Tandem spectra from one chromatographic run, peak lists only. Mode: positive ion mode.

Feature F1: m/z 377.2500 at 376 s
{"mz_values": [375.255, 375.220, 302.146, 301.139, 291.154, 289.137, 235.129, 223.126, 191.102, 189.088], "intensity_values": [16, 13, 29, 100, 17, 16, 23, 19, 22, 16]}

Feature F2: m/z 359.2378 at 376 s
{"mz_values": [357.203, 343.224, 341.189, 336.045, 315.192, 303.230, 302.136, 257.109, 225.932, 175.151], "intensity_values": [74, 92, 95, 70, 90, 76, 71, 100, 75, 88]}

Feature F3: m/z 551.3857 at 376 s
{"mz_values": [465.242, 424.202, 417.212, 416.711, 357.716, 303.130, 274.137, 271.321, 241.039, 107.044], "intensity_values": [100, 50, 90, 92, 60, 54, 48, 48, 50, 50]}

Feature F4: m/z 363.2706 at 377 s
{"mz_values": [361.232, 347.255, 315.192, 286.310, 275.161, 249.146, 234.157, 233.148, 232.142, 205.154], "intensity_values": [100, 9, 16, 15, 9, 9, 17, 8, 8, 8]}

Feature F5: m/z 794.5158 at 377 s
{"mz_values": [547.311, 472.278, 445.287, 359.196, 331.199, 262.142, 220.169, 198.112, 180.102, 134.095], "intensity_values": [12, 15, 12, 33, 36, 29, 28, 19, 21, 100]}

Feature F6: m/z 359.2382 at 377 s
{"mz_values": [344.230, 341.207, 315.191, 279.189, 262.141, 257.114, 232.149, 165.127, 155.090, 109.107], "intensity_values": [38, 51, 100, 42, 37, 50, 54, 44, 33, 33]}

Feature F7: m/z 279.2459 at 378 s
{"mz_values": [277.214, 235.166, 217.159, 171.117, 149.022, 133.097, 128.065, 121.101, 109.063, 101.023], "intensity_values": [12, 53, 16, 12, 100, 13, 9, 13, 14, 8]}

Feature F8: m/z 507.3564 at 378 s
{"mz_values": [407.168, 403.689, 286.071, 243.129, 185.121, 177.088, 171.059, 153.052, 142.056, 130.025], "intensity_values": [88, 75, 81, 82, 75, 72, 93, 85, 100, 76]}

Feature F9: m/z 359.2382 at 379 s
{"mz_values": [357.210, 341.208, 303.189, 275.161, 231.122, 227.092, 211.072, 174.058, 139.112, 109.107], "intensity_values": [75, 100, 63, 80, 60, 64, 76, 64, 68, 56]}

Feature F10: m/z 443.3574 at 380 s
{"mz_values": [441.759, 441.313, 441.254, 440.194, 399.230, 354.203, 353.193, 336.188, 331.182, 109.099], "intensity_values": [44, 100, 37, 26, 25, 28, 35, 27, 26, 25]}

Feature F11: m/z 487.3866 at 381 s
{"mz_values": [485.421, 485.346, 351.223, 283.225, 271.157, 223.058, 160.120, 133.084, 126.068, 111.078], "intensity_values": [24, 100, 27, 31, 23, 23, 27, 26, 27, 24]}

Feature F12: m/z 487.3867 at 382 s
{"mz_values": [485.345, 470.255, 237.177, 233.045, 223.138, 211.068, 194.085, 163.060, 158.966, 117.001], "intensity_values": [100, 18, 21, 21, 18, 19, 18, 19, 19, 18]}

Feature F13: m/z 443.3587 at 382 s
{"mz_values": [441.316, 411.246, 410.223, 377.222, 375.184, 315.180, 285.141, 229.067, 212.065, 211.065], "intensity_values": [100, 22, 24, 29, 21, 20, 32, 24, 23, 33]}

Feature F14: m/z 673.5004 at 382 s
{"mz_values": [494.266, 377.229, 361.224, 360.220, 359.215, 339.205, 337.235, 322.221, 268.724, 177.122], "intensity_values": [14, 36, 18, 15, 100, 14, 54, 14, 13, 18]}

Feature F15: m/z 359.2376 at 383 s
{"mz_values": [357.205, 357.099, 341.206, 299.199, 277.176, 217.082, 188.076, 187.068, 151.036, 145.024], "intensity_values": [41, 30, 100, 28, 29, 39, 31, 24, 42, 23]}

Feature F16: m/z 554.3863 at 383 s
{"mz_values": [552.355, 551.348, 443.180, 418.262, 344.197, 340.151, 283.077, 223.129, 222.120, 165.079], "intensity_values": [62, 100, 39, 55, 52, 37, 37, 37, 96, 40]}

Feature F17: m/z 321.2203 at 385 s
{"mz_values": [319.224, 305.245, 303.242, 277.218, 231.204, 211.150, 162.977, 133.104, 120.089, 105.067], "intensity_values": [100, 31, 27, 58, 23, 23, 22, 22, 21, 31]}

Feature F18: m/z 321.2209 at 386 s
{"mz_values": [319.222, 305.248, 278.220, 277.216, 241.192, 193.124, 179.139, 163.111, 135.120, 121.103], "intensity_values": [100, 48, 31, 74, 36, 29, 30, 30, 29, 30]}

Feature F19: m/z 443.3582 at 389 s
{"mz_values": [441.318, 426.172, 363.254, 353.240, 335.174, 315.136, 279.176, 245.109, 211.065, 142.052], "intensity_values": [100, 10, 15, 10, 9, 9, 9, 13, 12, 9]}

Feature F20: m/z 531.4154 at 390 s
{"mz_values": [529.373, 515.338, 403.265, 402.262, 360.763, 342.206, 335.195, 190.088, 174.080, 164.107], "intensity_values": [43, 28, 27, 100, 21, 20, 21, 27, 24, 67]}

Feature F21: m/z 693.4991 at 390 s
{"mz_values": [552.327, 363.253, 361.222, 360.220, 359.217, 355.278, 353.262, 279.122, 229.073, 211.064], "intensity_values": [19, 17, 16, 28, 100, 54, 19, 15, 19, 15]}

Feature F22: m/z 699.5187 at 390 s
{"mz_values": [365.254, 364.253, 363.249, 360.218, 359.220, 356.277, 355.279, 230.083, 223.126, 217.082], "intensity_values": [6, 31, 100, 3, 11, 3, 11, 2, 3, 3]}

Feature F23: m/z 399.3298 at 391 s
{"mz_values": [397.290, 359.213, 356.197, 355.189, 323.222, 321.202, 319.221, 304.237, 159.009, 106.958], "intensity_values": [100, 20, 11, 12, 15, 18, 10, 14, 10, 9]}

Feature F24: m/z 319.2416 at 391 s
{"mz_values": [301.212, 273.178, 265.141, 240.982, 234.192, 213.164, 154.833, 149.094, 110.107, 90.046], "intensity_values": [100, 87, 91, 73, 54, 78, 53, 71, 58, 52]}

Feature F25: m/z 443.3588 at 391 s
{"mz_values": [441.316, 407.246, 386.874, 335.188, 260.122, 250.128, 245.112, 229.074, 217.106, 192.121], "intensity_values": [100, 12, 12, 21, 14, 12, 24, 16, 11, 12]}

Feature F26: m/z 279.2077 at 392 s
{"mz_values": [235.173, 233.190, 197.152, 149.131, 149.022, 139.116, 137.097, 136.937, 109.121, 109.102], "intensity_values": [58, 52, 50, 91, 100, 57, 48, 50, 47, 56]}

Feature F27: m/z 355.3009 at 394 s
{"mz_values": [353.264, 324.173, 280.195, 279.191, 231.098, 227.142, 193.120, 173.135, 165.050, 52.021], "intensity_values": [100, 3, 4, 26, 6, 5, 4, 5, 4, 3]}

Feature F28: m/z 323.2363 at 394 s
{"mz_values": [321.202, 277.211, 259.203, 199.136, 163.108, 145.102, 135.119, 133.107, 123.076, 95.047], "intensity_values": [100, 52, 48, 69, 47, 30, 39, 31, 33, 31]}

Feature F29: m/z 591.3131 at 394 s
{"mz_values": [555.299, 420.273, 355.123, 308.220, 291.192, 279.132, 248.094, 220.095, 166.084, 135.040], "intensity_values": [43, 33, 35, 32, 100, 50, 81, 95, 41, 47]}

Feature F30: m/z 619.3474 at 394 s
{"mz_values": [583.321, 448.307, 363.241, 324.220, 301.110, 249.089, 248.091, 166.080, 143.090, 135.041], "intensity_values": [66, 35, 46, 32, 36, 35, 100, 38, 31, 61]}

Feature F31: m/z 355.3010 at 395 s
{"mz_values": [353.263, 353.227, 313.206, 305.245, 279.192, 277.216, 231.099, 230.161, 195.137, 168.219], "intensity_values": [100, 13, 14, 10, 11, 12, 12, 9, 9, 10]}

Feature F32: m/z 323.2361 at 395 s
{"mz_values": [321.242, 321.203, 305.244, 279.202, 277.215, 260.203, 259.202, 197.076, 177.171, 161.094], "intensity_values": [46, 83, 49, 39, 100, 33, 42, 51, 36, 46]}

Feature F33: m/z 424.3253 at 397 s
{"mz_values": [421.345, 406.287, 388.248, 333.180, 329.243, 313.199, 277.194, 224.088, 183.087, 152.069], "intensity_values": [44, 93, 31, 31, 30, 24, 41, 59, 36, 100]}

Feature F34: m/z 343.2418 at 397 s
{"mz_values": [278.213, 277.216, 241.178, 196.143, 195.136, 177.125, 159.113, 155.108, 149.132, 139.116], "intensity_values": [15, 17, 18, 10, 100, 10, 30, 11, 16, 10]}

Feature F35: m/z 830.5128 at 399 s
{"mz_values": [784.257, 727.423, 654.394, 486.271, 425.314, 406.289, 404.221, 352.910, 176.033, 135.115], "intensity_values": [59, 69, 59, 51, 55, 52, 100, 63, 55, 58]}

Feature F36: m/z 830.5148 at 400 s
{"mz_values": [827.600, 793.261, 493.358, 487.189, 424.304, 405.215, 404.212, 385.164, 363.249, 224.083], "intensity_values": [64, 43, 44, 42, 42, 100, 64, 42, 71, 54]}

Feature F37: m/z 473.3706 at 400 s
{"mz_values": [404.269, 398.134, 388.264, 364.258, 347.691, 320.967, 313.178, 249.957, 229.072, 109.090], "intensity_values": [71, 74, 63, 66, 69, 74, 68, 65, 100, 65]}

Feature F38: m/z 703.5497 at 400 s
{"mz_values": [548.327, 430.903, 405.279, 404.273, 367.204, 365.260, 364.252, 363.251, 336.140, 319.219], "intensity_values": [6, 7, 8, 17, 5, 10, 26, 100, 6, 6]}

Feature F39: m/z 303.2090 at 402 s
{"mz_values": [301.168, 301.137, 288.241, 287.233, 276.115, 201.160, 161.134, 161.095, 159.114, 108.089], "intensity_values": [40, 39, 33, 100, 23, 30, 24, 22, 37, 25]}

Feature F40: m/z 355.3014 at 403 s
{"mz_values": [353.262, 292.199, 291.193, 277.173, 273.187, 261.089, 223.135, 170.862, 116.088, 57.896], "intensity_values": [100, 24, 72, 42, 49, 32, 27, 24, 23, 22]}

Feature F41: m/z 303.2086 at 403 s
{"mz_values": [301.217, 287.235, 257.190, 247.165, 232.107, 163.145, 149.103, 116.107, 107.084, 105.067], "intensity_values": [82, 56, 79, 47, 41, 47, 44, 37, 100, 46]}

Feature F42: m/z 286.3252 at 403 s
{"mz_values": [271.199, 268.297, 247.146, 238.137, 213.162, 211.115, 187.155, 161.195, 158.094, 62.083], "intensity_values": [81, 88, 86, 98, 80, 92, 93, 83, 81, 100]}

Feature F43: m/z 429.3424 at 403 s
{"mz_values": [369.240, 363.247, 360.225, 359.218, 239.109, 221.079, 121.101, 115.089, 110.036, 107.081], "intensity_values": [36, 100, 50, 60, 47, 35, 43, 38, 35, 37]}

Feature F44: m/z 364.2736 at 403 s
{"mz_values": [362.685, 362.231, 360.228, 351.163, 325.210, 306.853, 286.308, 277.216, 208.141, 158.964], "intensity_values": [65, 100, 84, 61, 78, 66, 89, 70, 67, 63]}

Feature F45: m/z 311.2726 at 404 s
{"mz_values": [309.234, 296.194, 293.219, 292.745, 291.265, 284.904, 277.222, 230.891, 226.899, 153.059], "intensity_values": [100, 100, 75, 82, 77, 75, 74, 69, 85, 69]}

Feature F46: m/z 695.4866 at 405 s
{"mz_values": [364.254, 363.249, 361.227, 360.221, 359.218, 356.281, 355.280, 272.173, 220.939, 157.017], "intensity_values": [3, 13, 3, 21, 100, 5, 11, 4, 3, 2]}

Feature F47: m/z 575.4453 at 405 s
{"mz_values": [573.820, 527.294, 448.314, 445.306, 419.798, 342.080, 301.147, 269.968, 207.776, 176.078], "intensity_values": [73, 67, 78, 88, 91, 72, 90, 76, 100, 96]}

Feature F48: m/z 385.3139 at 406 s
{"mz_values": [351.270, 350.269, 281.185, 277.237, 263.258, 258.155, 230.155, 223.166, 171.075, 157.097], "intensity_values": [90, 95, 46, 40, 44, 100, 40, 83, 52, 40]}

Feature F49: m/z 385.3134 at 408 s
{"mz_values": [383.277, 382.270, 368.220, 351.283, 266.088, 253.105, 250.144, 233.188, 206.156, 163.152], "intensity_values": [100, 34, 24, 27, 25, 24, 25, 24, 24, 41]}

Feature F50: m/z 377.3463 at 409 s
{"mz_values": [279.155, 278.151, 277.140, 261.142, 249.193, 226.179, 195.121, 194.121, 177.114, 127.147], "intensity_values": [100, 14, 17, 39, 13, 18, 68, 14, 18, 15]}

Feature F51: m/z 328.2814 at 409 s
{"mz_values": [326.379, 326.219, 325.189, 311.142, 286.313, 233.762, 207.178, 122.092, 105.067, 105.021], "intensity_values": [64, 31, 29, 28, 60, 33, 28, 50, 100, 31]}

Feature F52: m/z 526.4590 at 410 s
{"mz_values": [510.471, 510.407, 509.405, 478.282, 372.671, 327.206, 315.293, 279.151, 177.116, 166.083], "intensity_values": [41, 96, 100, 33, 42, 86, 32, 33, 35, 33]}

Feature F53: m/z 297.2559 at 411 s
{"mz_values": [295.120, 249.184, 231.177, 221.186, 179.142, 158.961, 150.100, 137.096, 133.100, 109.103], "intensity_values": [60, 93, 87, 100, 83, 86, 67, 76, 99, 59]}

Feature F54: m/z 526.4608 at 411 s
{"mz_values": [509.403, 382.272, 379.262, 367.727, 328.203, 327.198, 294.054, 279.199, 256.096, 239.130], "intensity_values": [81, 49, 39, 42, 43, 100, 38, 38, 59, 42]}

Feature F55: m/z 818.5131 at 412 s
{"mz_values": [816.525, 815.516, 720.411, 462.236, 461.250, 461.220, 460.213, 459.217, 383.269, 382.271], "intensity_values": [58, 41, 48, 45, 59, 63, 59, 44, 46, 100]}

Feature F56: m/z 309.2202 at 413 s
{"mz_values": [307.219, 307.191, 307.133, 266.185, 223.209, 221.144, 214.130, 210.944, 195.137, 184.115], "intensity_values": [100, 60, 30, 32, 32, 34, 29, 30, 29, 29]}

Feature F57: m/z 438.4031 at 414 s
{"mz_values": [422.356, 421.349, 361.233, 360.311, 295.116, 240.153, 239.148, 217.146, 207.134, 151.094], "intensity_values": [16, 100, 12, 9, 9, 15, 65, 9, 9, 12]}

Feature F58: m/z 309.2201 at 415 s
{"mz_values": [307.223, 290.220, 278.870, 244.195, 221.148, 171.112, 158.991, 151.147, 138.099, 121.077], "intensity_values": [100, 7, 7, 8, 10, 6, 7, 7, 7, 6]}

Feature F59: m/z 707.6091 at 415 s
{"mz_values": [384.274, 383.273, 382.270, 379.243, 355.280, 349.287, 348.286], "intensity_values": [3, 29, 100, 4, 3, 18, 51]}

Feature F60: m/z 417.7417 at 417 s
{"mz_values": [415.279, 349.288, 348.283, 337.184, 271.263, 239.145, 235.072, 195.122, 177.118, 133.085], "intensity_values": [50, 24, 27, 16, 26, 100, 19, 18, 18, 20]}

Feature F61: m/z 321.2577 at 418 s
{"mz_values": [319.231, 319.185, 297.161, 292.261, 288.151, 277.174, 274.197, 245.194, 233.190, 50.920], "intensity_values": [45, 100, 37, 36, 27, 42, 40, 29, 32, 28]}

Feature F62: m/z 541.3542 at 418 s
{"mz_values": [418.212, 417.746, 405.241, 399.183, 368.215, 368.185, 359.202, 249.146, 178.082, 72.877], "intensity_values": [66, 63, 100, 55, 54, 53, 83, 58, 63, 62]}

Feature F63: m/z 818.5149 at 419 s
{"mz_values": [761.442, 716.435, 715.441, 695.345, 694.341, 678.345, 648.346, 391.206, 390.197, 290.171], "intensity_values": [43, 34, 76, 21, 44, 24, 18, 26, 100, 21]}

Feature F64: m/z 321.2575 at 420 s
{"mz_values": [319.186, 305.245, 297.153, 292.260, 291.126, 275.191, 273.181, 191.186, 177.126, 133.099], "intensity_values": [100, 53, 32, 45, 32, 51, 40, 32, 30, 30]}

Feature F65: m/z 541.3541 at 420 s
{"mz_values": [498.286, 480.495, 417.714, 380.095, 330.182, 313.139, 297.137, 240.042, 177.083, 165.071], "intensity_values": [56, 55, 57, 58, 60, 67, 60, 55, 53, 100]}

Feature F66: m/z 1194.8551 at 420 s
{"mz_values": [960.188, 821.474, 820.474, 819.472, 818.465, 817.104, 400.353, 400.309, 399.307, 359.227], "intensity_values": [3, 4, 8, 46, 100, 3, 3, 6, 17, 5]}

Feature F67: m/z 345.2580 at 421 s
{"mz_values": [343.226, 311.232, 284.200, 281.246, 263.236, 254.252, 223.144, 145.097, 109.101, 92.077], "intensity_values": [100, 25, 34, 41, 32, 37, 26, 24, 24, 31]}

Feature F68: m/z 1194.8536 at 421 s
{"mz_values": [821.472, 820.477, 819.627, 819.468, 819.165, 818.466, 553.110, 400.312, 399.306, 319.176], "intensity_values": [5, 15, 3, 46, 3, 100, 3, 3, 22, 3]}

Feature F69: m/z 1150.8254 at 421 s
{"mz_values": [821.475, 820.467, 819.468, 818.465], "intensity_values": [4, 15, 49, 100]}

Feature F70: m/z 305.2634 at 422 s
{"mz_values": [303.229, 287.240, 260.207, 259.205, 241.196, 203.145, 159.118, 149.128, 135.115, 121.098], "intensity_values": [41, 69, 46, 46, 53, 33, 55, 36, 100, 30]}

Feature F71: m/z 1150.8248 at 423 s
{"mz_values": [821.472, 820.473, 819.559, 819.471, 819.063, 818.600, 818.466, 715.866, 710.800, 424.891], "intensity_values": [4, 16, 4, 63, 3, 4, 100, 3, 3, 4]}

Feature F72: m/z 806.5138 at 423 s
{"mz_values": [703.470, 703.428, 664.364, 525.249, 417.242, 401.214, 376.183, 321.110, 273.153, 242.921], "intensity_values": [91, 100, 75, 76, 72, 84, 91, 70, 79, 70]}

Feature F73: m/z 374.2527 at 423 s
{"mz_values": [372.255, 371.883, 274.942, 232.116, 195.122, 177.112, 165.107, 164.100, 151.095, 133.083], "intensity_values": [12, 11, 11, 11, 100, 28, 11, 10, 36, 32]}

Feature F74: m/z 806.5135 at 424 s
{"mz_values": [617.704, 472.133, 436.235, 383.221, 377.189, 355.274, 322.152, 292.183, 262.909, 226.957], "intensity_values": [100, 77, 76, 77, 74, 79, 85, 77, 97, 97]}

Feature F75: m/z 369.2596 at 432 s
{"mz_values": [367.282, 349.175, 330.248, 326.195, 319.188, 225.159, 209.054, 185.135, 143.093, 129.067], "intensity_values": [100, 68, 67, 60, 61, 62, 61, 60, 84, 61]}

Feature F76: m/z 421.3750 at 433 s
{"mz_values": [361.241, 345.239, 335.179, 240.151, 239.149, 235.166, 195.123, 134.090, 133.085, 113.131], "intensity_values": [37, 97, 72, 62, 100, 35, 37, 42, 77, 44]}

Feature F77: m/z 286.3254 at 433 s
{"mz_values": [268.304, 246.140, 245.132, 220.935, 216.780, 199.141, 165.128, 157.096, 145.100, 109.101], "intensity_values": [75, 94, 75, 77, 100, 94, 77, 94, 75, 77]}

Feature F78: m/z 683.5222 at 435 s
{"mz_values": [681.264, 395.242, 385.704, 377.199, 363.237, 362.238, 361.233, 355.281, 346.240, 345.238], "intensity_values": [8, 9, 7, 11, 10, 17, 88, 11, 31, 100]}

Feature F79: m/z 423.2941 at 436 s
{"mz_values": [421.349, 421.257, 407.331, 361.235, 345.238, 335.179, 309.165, 294.178, 239.148, 235.166], "intensity_values": [31, 86, 32, 41, 52, 100, 33, 25, 61, 60]}

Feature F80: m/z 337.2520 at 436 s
{"mz_values": [321.241, 294.214, 293.210, 275.199, 258.276, 257.177, 247.211, 235.127, 193.118, 135.075], "intensity_values": [15, 24, 100, 8, 7, 6, 7, 22, 6, 5]}

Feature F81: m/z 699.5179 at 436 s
{"mz_values": [389.252, 363.239, 362.235, 361.234, 337.199, 274.187, 267.076, 235.131, 226.948, 158.960], "intensity_values": [6, 17, 39, 100, 9, 16, 7, 15, 11, 10]}

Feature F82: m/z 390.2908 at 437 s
{"mz_values": [388.255, 312.256, 293.198, 243.098, 217.129, 215.113, 206.159, 195.120, 128.112, 110.980], "intensity_values": [100, 82, 97, 75, 70, 80, 70, 69, 69, 83]}

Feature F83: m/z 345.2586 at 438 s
{"mz_values": [343.224, 343.153, 327.222, 304.181, 299.195, 287.197, 245.149, 223.200, 143.077, 107.087], "intensity_values": [100, 18, 28, 18, 18, 17, 20, 19, 20, 18]}

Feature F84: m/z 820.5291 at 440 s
{"mz_values": [818.573, 694.339, 678.346, 507.157, 472.319, 455.280, 408.211, 405.263, 390.197, 293.188], "intensity_values": [63, 100, 63, 73, 59, 83, 60, 77, 64, 60]}

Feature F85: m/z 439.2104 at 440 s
{"mz_values": [361.233, 339.151, 338.155, 337.151, 315.168, 177.161, 135.115, 133.083, 125.020, 121.098], "intensity_values": [31, 31, 28, 100, 52, 53, 28, 19, 64, 17]}

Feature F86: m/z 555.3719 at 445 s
{"mz_values": [419.732, 419.246, 418.731, 374.215, 373.208, 361.246, 287.310, 286.306, 252.147, 186.087], "intensity_values": [48, 64, 100, 62, 75, 52, 51, 47, 56, 55]}

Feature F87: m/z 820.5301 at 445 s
{"mz_values": [764.459, 718.458, 717.456, 695.350, 694.340, 678.345, 569.289, 391.202, 390.198, 292.191], "intensity_values": [38, 31, 100, 27, 84, 29, 44, 32, 92, 29]}

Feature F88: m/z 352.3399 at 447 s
{"mz_values": [336.299, 335.291, 227.179, 226.181, 224.198, 212.200, 210.187, 193.157, 142.158, 105.065], "intensity_values": [19, 89, 22, 35, 32, 48, 100, 20, 71, 18]}

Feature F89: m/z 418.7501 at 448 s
{"mz_values": [413.283, 410.836, 378.174, 343.230, 319.223, 239.143, 170.995, 141.164, 134.096, 133.087], "intensity_values": [67, 63, 58, 81, 97, 100, 58, 65, 98, 91]}

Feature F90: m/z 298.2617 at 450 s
{"mz_values": [252.202, 251.199, 233.189, 223.204, 215.178, 205.194, 159.114, 137.133, 136.116, 125.096], "intensity_values": [16, 100, 17, 27, 21, 36, 14, 14, 15, 24]}

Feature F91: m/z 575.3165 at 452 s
{"mz_values": [539.304, 405.281, 404.281, 301.116, 248.087, 247.109, 166.084, 153.057, 138.092, 135.041], "intensity_values": [30, 31, 70, 30, 34, 45, 100, 29, 53, 37]}

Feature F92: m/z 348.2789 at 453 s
{"mz_values": [317.164, 304.192, 303.190, 285.175, 268.166, 267.158, 247.062, 211.072, 195.092, 189.096], "intensity_values": [44, 34, 71, 52, 51, 100, 38, 36, 34, 36]}

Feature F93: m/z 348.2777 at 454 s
{"mz_values": [318.214, 317.192, 316.215, 307.198, 289.215, 286.173, 285.169, 273.175, 267.161, 258.184], "intensity_values": [42, 34, 36, 44, 41, 53, 79, 100, 56, 35]}

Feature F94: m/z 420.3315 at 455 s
{"mz_values": [418.301, 405.258, 363.247, 347.256, 343.219, 337.225, 323.164, 267.163, 235.130, 223.132], "intensity_values": [22, 32, 18, 40, 53, 19, 20, 32, 100, 22]}

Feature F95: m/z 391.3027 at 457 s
{"mz_values": [389.266, 363.180, 356.183, 345.177, 335.206, 334.201, 293.209, 285.173, 267.160, 221.153], "intensity_values": [100, 14, 33, 27, 12, 86, 17, 21, 33, 37]}

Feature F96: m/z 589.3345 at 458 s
{"mz_values": [551.364, 380.308, 371.800, 371.300, 362.794, 362.291, 359.217, 319.223, 262.106, 235.130], "intensity_values": [47, 43, 88, 85, 49, 89, 100, 42, 86, 54]}

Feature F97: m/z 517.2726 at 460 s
{"mz_values": [515.362, 364.266, 347.248, 321.727, 302.223, 248.090, 221.085, 167.097, 166.086, 135.043], "intensity_values": [100, 36, 54, 30, 32, 69, 30, 35, 82, 52]}

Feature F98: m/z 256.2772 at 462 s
{"mz_values": [231.186, 214.120, 185.129, 176.141, 173.091, 157.062, 137.137, 134.950, 125.098, 102.088], "intensity_values": [87, 100, 77, 92, 69, 67, 75, 92, 69, 75]}

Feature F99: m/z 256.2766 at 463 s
{"mz_values": [235.112, 227.197, 214.923, 214.113, 207.175, 206.116, 177.083, 176.113, 131.005, 108.084], "intensity_values": [80, 100, 75, 92, 77, 75, 83, 78, 94, 80]}

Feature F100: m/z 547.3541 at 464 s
{"mz_values": [545.404, 545.364, 448.274, 447.270, 375.736, 348.220, 347.249, 347.218, 279.191, 226.951], "intensity_values": [15, 33, 42, 100, 8, 30, 16, 65, 11, 14]}

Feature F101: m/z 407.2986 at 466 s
{"mz_values": [405.261, 399.732, 392.207, 391.213, 359.208, 335.192, 329.249, 327.238, 284.169, 191.110], "intensity_values": [33, 13, 15, 100, 13, 16, 13, 21, 15, 17]}

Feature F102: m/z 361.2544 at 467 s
{"mz_values": [359.218, 347.258, 345.234, 343.222, 328.260, 317.207, 293.206, 286.305, 235.131, 234.159], "intensity_values": [63, 33, 29, 67, 26, 48, 28, 30, 36, 100]}

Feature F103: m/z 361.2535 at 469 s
{"mz_values": [343.226, 305.241, 289.168, 276.163, 275.160, 235.155, 234.157, 183.031, 135.079, 111.137], "intensity_values": [39, 23, 16, 16, 100, 27, 55, 19, 45, 15]}

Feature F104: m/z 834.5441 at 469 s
{"mz_values": [832.483, 709.365, 404.216, 363.250, 347.254, 343.230, 266.100, 226.947, 189.098, 165.166], "intensity_values": [61, 55, 100, 50, 68, 56, 49, 84, 49, 50]}

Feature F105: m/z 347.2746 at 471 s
{"mz_values": [345.238, 329.252, 283.204, 233.150, 217.161, 213.162, 202.166, 187.111, 125.064, 117.069], "intensity_values": [100, 15, 30, 18, 15, 15, 14, 26, 14, 29]}

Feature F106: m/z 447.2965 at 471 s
{"mz_values": [445.290, 410.327, 387.236, 381.237, 348.215, 347.214, 293.102, 275.156, 191.109, 186.140], "intensity_values": [100, 85, 73, 51, 50, 88, 47, 48, 49, 54]}

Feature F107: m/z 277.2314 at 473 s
{"mz_values": [275.161, 259.202, 257.100, 249.221, 241.190, 191.178, 149.128, 143.084, 135.117, 121.099], "intensity_values": [100, 18, 11, 19, 16, 13, 11, 12, 12, 11]}

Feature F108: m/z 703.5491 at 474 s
{"mz_values": [365.258, 364.252, 363.250, 346.245, 345.238, 275.160, 236.131, 235.129, 234.157, 223.128], "intensity_values": [3, 23, 100, 7, 7, 9, 5, 27, 5, 6]}

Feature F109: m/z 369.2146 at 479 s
{"mz_values": [337.172, 334.664, 304.209, 282.147, 281.137, 266.148, 263.131, 209.150, 135.112, 95.934], "intensity_values": [73, 45, 52, 57, 66, 47, 100, 44, 45, 49]}

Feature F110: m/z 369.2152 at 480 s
{"mz_values": [367.277, 304.213, 281.142, 265.134, 263.128, 251.133, 233.151, 197.085, 169.022, 165.161], "intensity_values": [35, 29, 36, 29, 100, 32, 29, 28, 29, 29]}

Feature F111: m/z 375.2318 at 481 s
{"mz_values": [335.228, 332.258, 331.873, 308.229, 307.222, 284.176, 260.134, 253.155, 134.078, 91.056], "intensity_values": [10, 10, 8, 32, 100, 9, 10, 9, 10, 9]}

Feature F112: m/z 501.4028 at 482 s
{"mz_values": [404.321, 387.668, 376.209, 374.228, 342.721, 342.225, 333.164, 330.240, 307.217, 245.132], "intensity_values": [75, 93, 74, 78, 75, 97, 96, 91, 100, 83]}

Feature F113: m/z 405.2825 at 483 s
{"mz_values": [325.275, 311.064, 307.224, 283.073, 269.057, 249.920, 145.030, 143.100, 140.996, 50.920], "intensity_values": [23, 21, 100, 25, 22, 21, 22, 22, 20, 24]}

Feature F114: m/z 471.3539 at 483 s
{"mz_values": [468.795, 424.686, 395.312, 369.182, 344.238, 313.678, 303.230, 164.147, 106.070, 93.065], "intensity_values": [96, 91, 100, 82, 91, 87, 82, 87, 84, 96]}

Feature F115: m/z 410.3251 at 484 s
{"mz_values": [408.265, 408.214, 346.240, 345.238, 333.243, 326.221, 308.219, 281.174, 263.129, 165.051], "intensity_values": [9, 11, 24, 100, 9, 13, 12, 10, 10, 17]}

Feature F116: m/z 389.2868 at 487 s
{"mz_values": [387.247, 356.293, 346.242, 307.217, 291.187, 254.160, 219.103, 180.072, 179.066, 178.094], "intensity_values": [38, 62, 23, 16, 18, 15, 15, 18, 100, 16]}

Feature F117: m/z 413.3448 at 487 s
{"mz_values": [410.308, 357.205, 355.225, 349.274, 346.245, 345.239, 298.044, 237.214, 231.105, 183.152], "intensity_values": [12, 7, 7, 11, 16, 100, 7, 7, 7, 7]}

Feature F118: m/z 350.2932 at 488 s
{"mz_values": [348.245, 348.164, 347.248, 337.210, 331.703, 331.200, 316.243, 207.096, 155.091, 109.072], "intensity_values": [100, 32, 54, 33, 32, 34, 31, 47, 29, 31]}

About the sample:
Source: Cyanobacteria
MS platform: maXis
Preparation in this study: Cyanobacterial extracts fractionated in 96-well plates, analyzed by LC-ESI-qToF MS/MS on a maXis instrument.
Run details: method: LC-ESI-qToF MS/MS, maXis
Project: Cyanobacteria
